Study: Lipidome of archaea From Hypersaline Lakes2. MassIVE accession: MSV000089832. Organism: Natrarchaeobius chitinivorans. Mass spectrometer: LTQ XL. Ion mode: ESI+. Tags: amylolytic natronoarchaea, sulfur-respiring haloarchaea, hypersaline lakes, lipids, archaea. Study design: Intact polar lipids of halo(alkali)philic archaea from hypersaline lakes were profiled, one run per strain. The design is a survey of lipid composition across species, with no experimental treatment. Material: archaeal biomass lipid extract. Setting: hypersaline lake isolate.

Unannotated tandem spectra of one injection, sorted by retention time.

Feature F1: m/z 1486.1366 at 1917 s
1207.832 [100] 1137.884 [19] 961.894 [16] 1208.924 [9] 1054.012 [7] 1138.869 [5] 331.115 [4] 1115.866 [4] 1468.299 [3] 891.713 [3] 609.466 [3] 1045.915 [2] 1189.971 [2] 1470.309 [2] 1210.030 [2] 763.438 [2] 899.962 [2] 485.172 [1] 607.598 [1] 681.557 [1]

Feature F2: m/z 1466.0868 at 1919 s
939.859 [100] 869.622 [54] 877.689 [41] 1448.187 [32] 659.335 [21] 940.936 [20] 1185.820 [19] 1187.257 [19] 807.749 [12] 1449.414 [9] 870.816 [8] 878.773 [8] 589.510 [8] 1075.436 [7] 743.534 [6] 1093.981 [6] 941.668 [6] 1186.549 [6] 809.010 [5] 1430.479 [5] 505.619 [4] 570.857 [4] 660.438 [4] 879.962 [3] 725.458 [3] 1023.741 [3] 571.742 [3] 1168.742 [3] 357.178 [3] 723.987 [2] 1185.014 [2] 641.820 [2] 435.474 [2] 1093.242 [2] 1076.819 [2] 1098.615 [1]

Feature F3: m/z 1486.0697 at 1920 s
1207.921 [100] 961.830 [17] 1209.007 [17] 1137.761 [16] 1053.903 [8] 1138.810 [7] 891.780 [3] 1115.813 [3] 1468.203 [3] 485.133 [3] 1139.918 [2] 609.491 [2] 1206.027 [2] 962.908 [2] 331.192 [2] 899.938 [2] 1055.045 [2] 892.811 [1] 1046.022 [1]

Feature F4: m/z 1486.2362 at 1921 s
1207.844 [100] 1208.848 [30] 961.815 [17] 1137.782 [17] 1054.075 [5] 962.899 [5] 1138.863 [4] 1054.877 [4] 891.760 [3] 485.211 [3] 1115.848 [3] 331.154 [3] 609.334 [2] 1116.965 [2] 899.940 [2] 1469.302 [2] 681.457 [2] 1468.175 [2] 1205.810 [1] 1209.779 [1] 835.644 [1] 1139.987 [1]

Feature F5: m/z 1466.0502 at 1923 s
939.677 [100] 877.802 [62] 869.800 [52] 659.426 [37] 1186.868 [35] 589.481 [20] 807.708 [20] 1447.998 [18] 940.882 [18] 879.925 [9] 1023.754 [8] 1187.821 [8] 1093.905 [8] 1118.046 [6] 1309.015 [5] 812.998 [5] 870.828 [5] 878.700 [5] 1449.061 [5] 1185.179 [5] 743.311 [4] 1186.092 [4] 371.204 [4] 941.851 [3] 571.517 [3] 1032.755 [3] 436.504 [3] 527.637 [2] 734.735 [2] 597.343 [2] 641.405 [2] 1116.015 [2] 1093.227 [2] 1005.586 [1] 1311.192 [1] 1076.103 [1]

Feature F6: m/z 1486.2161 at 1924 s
1207.851 [100] 1208.864 [22] 961.899 [17] 1137.792 [14] 1053.975 [8] 1138.819 [6] 962.884 [6] 1115.777 [6] 891.775 [4] 331.105 [4] 1205.806 [3] 485.219 [3] 1054.961 [3] 1468.098 [3] 609.387 [2] 899.838 [2] 763.286 [2] 681.626 [2] 983.772 [2] 1139.730 [2] 675.928 [1] 1469.284 [1] 1189.982 [1] 1209.936 [1] 959.797 [1] 1045.844 [1] 892.795 [1]

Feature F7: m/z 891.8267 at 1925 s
257.158 [100] 675.752 [84] 457.486 [64] 593.516 [35] 676.789 [30] 737.950 [13] 458.349 [9] 611.452 [6]

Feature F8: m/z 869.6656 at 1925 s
571.447 [100] 234.988 [74] 435.392 [65] 589.460 [48] 572.474 [30] 515.408 [24] 357.388 [15] 590.498 [14] 217.016 [14] 291.217 [8] 516.380 [7] 851.723 [6] 213.192 [6] 339.294 [5] 436.408 [4] 182.794 [3] 179.144 [2] 198.146 [2] 355.439 [2] 193.104 [2] 491.415 [2] 278.202 [2] 653.379 [1] 852.747 [1]

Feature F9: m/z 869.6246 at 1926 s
571.481 [100] 235.138 [75] 589.469 [66] 515.367 [31] 435.416 [25] 217.025 [22] 357.306 [21] 436.507 [9] 590.539 [9] 572.361 [8] 291.192 [7] 851.836 [4] 355.182 [4] 225.065 [4] 635.347 [4] 183.153 [3] 211.019 [3] 221.149 [3] 179.208 [3] 491.651 [2] 295.699 [2] 253.237 [1] 851.066 [1] 356.214 [1]

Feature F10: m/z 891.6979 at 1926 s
257.044 [100] 675.900 [87] 457.475 [66] 676.901 [36] 593.457 [29] 611.307 [14] 458.523 [13] 755.774 [5] 737.627 [4] 738.732 [4]

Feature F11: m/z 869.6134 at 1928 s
571.443 [100] 235.071 [70] 435.473 [61] 589.447 [60] 339.373 [34] 515.403 [26] 217.111 [26] 572.554 [13] 291.133 [12] 338.369 [9] 355.008 [7] 263.265 [5] 588.802 [4] 635.626 [4] 851.460 [3] 355.674 [3] 255.064 [3] 590.551 [3] 277.250 [3] 853.093 [3] 653.675 [2] 211.099 [2] 213.110 [2] 436.468 [2] 852.096 [2] 340.346 [2] 184.224 [1] 181.185 [1] 492.339 [1] 516.097 [1]

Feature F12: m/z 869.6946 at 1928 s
571.476 [100] 235.010 [74] 435.474 [53] 589.456 [53] 515.326 [27] 217.077 [17] 572.500 [16] 338.748 [8] 436.479 [7] 281.315 [6] 590.351 [5] 635.174 [4] 516.423 [4] 291.256 [3] 191.173 [3] 273.176 [2] 373.088 [2] 715.765 [2] 193.174 [2] 320.305 [2] 236.258 [2] 207.134 [2] 851.961 [2]

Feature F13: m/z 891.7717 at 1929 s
257.053 [100] 675.925 [70] 457.406 [55] 593.364 [33] 676.800 [29] 458.478 [20] 611.525 [18] 594.586 [11] 737.630 [8] 612.416 [4]

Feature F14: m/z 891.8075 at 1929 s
257.018 [100] 675.788 [76] 457.484 [67] 593.335 [42] 676.817 [29] 611.484 [9] 737.900 [7] 458.477 [6]

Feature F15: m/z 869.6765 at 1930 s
571.499 [100] 337.406 [52] 235.022 [47] 515.362 [32] 435.455 [27] 589.417 [21] 217.031 [15] 516.148 [8] 357.221 [8] 338.378 [8] 590.521 [7] 291.018 [6] 339.378 [6] 436.517 [5] 340.008 [5] 572.633 [5] 852.678 [4] 355.227 [3] 236.154 [2] 225.203 [2] 851.843 [1] 269.332 [1] 253.253 [1] 195.219 [1] 221.192 [1] 653.455 [1] 197.810 [1]

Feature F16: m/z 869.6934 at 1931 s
571.453 [100] 435.341 [70] 235.154 [52] 589.461 [43] 515.379 [26] 217.112 [16] 339.240 [13] 851.730 [7] 572.557 [6] 280.816 [5] 301.354 [5] 355.391 [4] 590.586 [3] 195.140 [3] 273.200 [2] 436.428 [2] 182.901 [2] 235.887 [2] 213.198 [2] 223.061 [2] 358.157 [2] 290.731 [2] 291.346 [1] 182.024 [1]

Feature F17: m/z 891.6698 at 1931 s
257.091 [100] 675.832 [99] 457.409 [77] 676.837 [54] 593.554 [39] 737.733 [18] 458.474 [13] 611.557 [10] 594.557 [6]

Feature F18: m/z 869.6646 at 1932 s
571.469 [100] 234.954 [50] 515.435 [37] 589.344 [29] 572.323 [21] 217.071 [14] 339.330 [6] 851.700 [6] 357.438 [6] 436.440 [4] 338.666 [4] 235.840 [4] 290.901 [4] 590.421 [4] 358.347 [3] 516.474 [2] 225.276 [2] 211.072 [2] 437.269 [2] 573.655 [1] 249.288 [1] 223.053 [1] 491.470 [1]

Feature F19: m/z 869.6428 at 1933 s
589.352 [100] 235.022 [88] 571.463 [86] 435.355 [45] 217.033 [36] 515.466 [32] 357.301 [29] 590.255 [17] 572.528 [15] 635.939 [12] 235.943 [7] 183.184 [7] 355.408 [6] 210.976 [6] 851.689 [6] 196.996 [5] 436.487 [5] 253.268 [4] 290.927 [4] 358.339 [3] 795.925 [3] 248.910 [3] 227.204 [3] 194.960 [2] 193.104 [2] 311.387 [2] 179.164 [2] 218.034 [2] 212.177 [1] 516.589 [1] 573.535 [1]

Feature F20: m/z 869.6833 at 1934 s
571.504 [100] 435.388 [48] 589.421 [46] 235.064 [41] 357.391 [24] 515.242 [21] 217.096 [11] 572.441 [8] 355.179 [7] 653.677 [4] 590.440 [4] 851.776 [4] 436.447 [2] 207.005 [2] 293.176 [2] 373.224 [2] 291.216 [2] 282.281 [2] 795.786 [2] 267.206 [2] 192.916 [1] 280.957 [1]

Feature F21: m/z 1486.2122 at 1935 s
1207.944 [100] 1137.800 [40] 961.896 [25] 1208.824 [24] 1138.876 [20] 1207.337 [20] 1053.950 [13] 1115.736 [11] 891.706 [6] 1206.018 [6] 331.099 [6] 1210.034 [4] 892.717 [4] 609.240 [4] 485.161 [4] 1468.034 [3] 1045.836 [3] 1116.927 [3] 681.619 [3] 1470.206 [3] 1139.876 [2] 962.925 [2] 1466.224 [2] 763.340 [2] 899.949 [2] 983.884 [2] 1135.439 [2] 835.682 [1] 1053.249 [1] 1204.885 [1] 677.396 [1] 1189.880 [1] 761.578 [1] 1120.712 [1] 829.874 [1]

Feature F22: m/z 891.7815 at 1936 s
457.408 [100] 256.986 [63] 675.774 [63] 676.835 [32] 737.945 [21] 593.575 [14] 458.478 [8] 889.897 [8] 678.022 [7] 738.840 [7] 611.489 [6]

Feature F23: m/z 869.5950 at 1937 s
571.425 [100] 234.965 [63] 435.488 [49] 589.304 [42] 217.070 [20] 515.449 [19] 357.311 [13] 590.471 [12] 572.370 [11] 436.396 [10] 339.369 [10] 851.854 [4] 281.216 [4] 355.386 [4] 249.282 [3] 236.172 [3] 491.531 [2] 211.167 [2] 263.099 [2] 516.499 [2] 225.251 [2] 197.142 [2] 290.953 [2] 210.240 [2] 221.239 [1] 852.960 [1] 353.122 [1]

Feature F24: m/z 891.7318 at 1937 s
257.004 [100] 675.901 [81] 457.535 [76] 593.551 [58] 676.806 [22] 611.401 [18] 890.051 [11] 258.128 [9] 537.593 [5] 737.831 [5]

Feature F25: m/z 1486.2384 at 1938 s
1207.974 [100] 1209.012 [35] 1137.836 [17] 961.854 [15] 1053.985 [9] 1138.873 [8] 962.885 [7] 891.843 [4] 485.089 [4] 1055.023 [3] 1206.071 [3] 1115.989 [3] 1139.826 [3] 1209.995 [2] 1116.898 [2] 1468.698 [2] 609.614 [2] 959.859 [1] 1470.014 [1] 1467.762 [1] 331.217 [1] 608.871 [1]

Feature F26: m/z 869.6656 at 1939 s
235.059 [100] 337.412 [93] 571.553 [83] 589.520 [61] 435.431 [50] 515.216 [46] 217.028 [27] 572.475 [27] 590.554 [25] 357.355 [23] 373.458 [8] 436.392 [8] 290.856 [8] 223.150 [6] 221.212 [6] 851.848 [5] 635.584 [5] 236.227 [4] 277.307 [4] 178.969 [4] 319.327 [3] 516.163 [3] 853.106 [3] 569.380 [3] 358.427 [2] 249.232 [2] 273.100 [2] 182.976 [1] 255.192 [1] 301.322 [1]

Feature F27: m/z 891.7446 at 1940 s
257.125 [100] 457.441 [73] 675.763 [69] 676.779 [42] 593.414 [37] 458.552 [9] 537.519 [9] 737.862 [8] 677.962 [8] 594.296 [7] 611.559 [6]

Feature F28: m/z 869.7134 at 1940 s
571.480 [100] 235.053 [60] 589.434 [54] 435.436 [49] 515.268 [41] 572.406 [27] 357.367 [26] 217.000 [16] 436.395 [14] 590.486 [12] 516.385 [9] 340.404 [6] 225.233 [5] 178.965 [5] 358.398 [5] 200.235 [4] 320.354 [3] 336.808 [3] 211.241 [2] 653.446 [2] 265.050 [2] 256.027 [2] 373.296 [2] 635.353 [1] 253.280 [1]

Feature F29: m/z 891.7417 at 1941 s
675.800 [100] 457.442 [69] 257.069 [65] 676.839 [38] 593.470 [22] 611.612 [17] 594.604 [4] 458.312 [4] 738.895 [4]

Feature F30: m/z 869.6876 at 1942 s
571.450 [100] 234.992 [72] 589.468 [35] 515.503 [29] 435.490 [24] 217.042 [23] 357.358 [11] 572.593 [11] 225.081 [6] 516.477 [6] 851.385 [5] 199.059 [4] 590.407 [4] 291.304 [3] 183.213 [3] 197.137 [3] 491.519 [3] 249.093 [2] 355.396 [2] 227.174 [2] 209.044 [2] 196.239 [1] 653.060 [1] 852.052 [1] 176.861 [1] 436.415 [1] 320.714 [1]
